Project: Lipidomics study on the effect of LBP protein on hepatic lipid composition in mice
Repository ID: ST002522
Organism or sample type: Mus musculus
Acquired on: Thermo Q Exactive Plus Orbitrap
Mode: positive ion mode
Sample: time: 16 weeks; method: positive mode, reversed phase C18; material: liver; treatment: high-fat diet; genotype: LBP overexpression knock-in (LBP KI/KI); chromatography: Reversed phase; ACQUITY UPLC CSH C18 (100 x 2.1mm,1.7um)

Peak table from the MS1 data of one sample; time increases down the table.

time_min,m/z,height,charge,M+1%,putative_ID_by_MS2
16.73,858.830,3.0e6,-,-,
16.75,853.729,4.1e7,1,56,
16.75,979.853,2.8e6,-,-,
16.77,848.773,2.7e9,1,60,TG 50:2; C53H98O6 [M+NH4]+
16.77,822.758,3.3e8,1,57,TG 48:1; C51H96O6 [M+NH4]+
16.77,918.852,7.4e7,1,67,
16.77,932.867,7.4e7,1,67,
16.77,1679.512,3.8e7,1,113,
16.77,212.190,2.8e7,2,16,
16.77,796.742,2.1e7,-,-,TG 46:0; C49H94O6 [M+NH4]+
16.77,549.490,2.0e7,1,48,C35H66O5 [M+H-H2O]+
16.77,212.196,1.9e7,-,-,
16.77,212.441,1.6e7,-,-,
16.77,892.836,1.2e7,1,58,
16.77,212.447,1.1e7,-,-,
16.77,905.836,8.3e6,-,-,
16.78,1705.528,3.6e7,1,114,
16.78,603.537,1.1e7,1,33,C39H72O5 [M+H-H2O]+
16.80,218.694,6.1e7,2,19,
16.80,218.944,3.7e7,-,-,
16.80,575.505,3.7e7,1,38,
16.80,875.869,3.2e7,-,-,
16.80,577.521,2.1e7,1,37,
16.80,857.764,1.4e7,1,40,
16.80,875.920,1.1e7,-,-,
16.82,874.789,5.2e9,1,62,
16.82,218.701,3.4e7,2,19,
16.82,601.522,2.4e7,1,54,C39H70O5 [M+H-H2O]+
16.82,218.951,2.0e7,-,-,
16.82,301.545,1.2e7,-,-,
16.82,900.908,9.1e6,-,-,
16.82,551.505,4.9e6,-,-,
16.84,958.883,8.6e7,1,68,
16.84,944.867,7.8e7,1,75,C60H114NO6+
16.84,1731.543,4.5e7,1,128,
16.84,879.744,3.5e7,1,64,
16.84,875.711,1.1e7,-,-,
16.84,895.715,4.5e6,1,76,
16.84,1736.499,3.2e6,1,95,
16.85,1757.559,1.9e7,1,129,
16.85,930.844,1.4e7,1,71,
16.86,900.804,1.3e9,1,64,
16.86,970.884,3.5e7,1,68,
16.86,225.197,1.5e7,2,23,
16.86,225.448,9.1e6,-,-,
16.86,225.205,8.3e6,-,-,
16.86,225.455,5.2e6,-,-,
16.86,938.820,3.1e6,-,-,
16.86,939.825,3.1e6,-,-,
16.86,942.840,3.0e6,-,-,
16.88,905.760,4.0e7,1,61,
16.88,984.901,3.3e7,1,82,
16.88,976.836,1.2e7,1,79,TG 60:8; C63H106O6 [M+NH4]+
16.88,921.733,4.8e6,1,48,
16.88,1784.576,4.8e6,-,-,
16.88,883.778,3.7e6,-,-,
16.90,950.820,8.2e7,1,70,
16.90,873.777,4.6e6,-,-,
16.94,926.820,7.9e8,1,66,TG 56:5; C59H104O6 [M+NH4]+
16.94,862.789,5.5e8,1,61,
16.94,952.835,1.5e8,1,70,TG 58:6; C61H106O6 [M+NH4]+
16.94,836.773,8.2e7,1,59,TG 49:1; C52H98O6 [M+NH4]+
16.94,931.775,4.3e7,1,65,C59H104O6 [M+Na]+
16.94,867.745,1.9e7,1,49,
16.94,996.900,1.8e7,1,72,
16.94,1010.916,1.8e7,1,73,
16.94,933.869,1.4e7,-,-,
16.94,947.887,1.2e7,1,48,
16.94,231.702,9.9e6,2,20,
16.94,215.694,6.8e6,-,-,
16.94,231.952,6.6e6,-,-,
16.94,215.945,4.2e6,-,-,
16.94,563.506,4.1e6,-,-,C36H68O5 [M+H-H2O]+
16.94,906.850,4.1e6,1,63,
16.94,1772.576,3.9e6,1,66,
16.94,231.709,3.7e6,-,-,
16.94,982.882,3.6e6,1,75,C63H116NO6+
16.94,1022.915,3.5e6,-,-,
16.94,947.750,3.5e6,1,65,
16.94,589.522,3.3e6,-,-,
16.94,927.714,3.0e6,-,-,
16.94,215.701,2.6e6,-,-,
16.94,967.846,2.5e6,-,-,
16.95,888.804,2.7e8,1,64,TG 53:3; C56H102O6 [M+NH4]+
16.95,810.758,6.1e6,1,60,
16.95,222.198,3.2e6,2,23,
16.97,914.820,3.6e7,1,66,TG 55:4; C58H104O6 [M+NH4]+
16.97,893.760,1.5e7,1,71,
16.97,369.353,1.1e7,1,29,
16.97,1036.931,2.7e6,1,100,
16.99,978.852,2.0e7,1,70,TG 60:7; C63H108O6 [M+NH4]+
16.99,957.791,1.3e7,1,73,C61H106O6 [M+Na]+
17.01,886.862,8.7e6,1,57,
17.01,940.835,4.9e6,-,-,TG 57:5; C60H106O6 [M+NH4]+
17.01,279.160,2.7e6,-,-,
17.03,860.846,1.6e7,-,-,
17.05,881.760,3.1e7,1,66,
17.05,972.898,3.1e7,1,58,
17.05,986.915,2.9e7,1,76,
17.05,932.865,1.9e7,1,52,
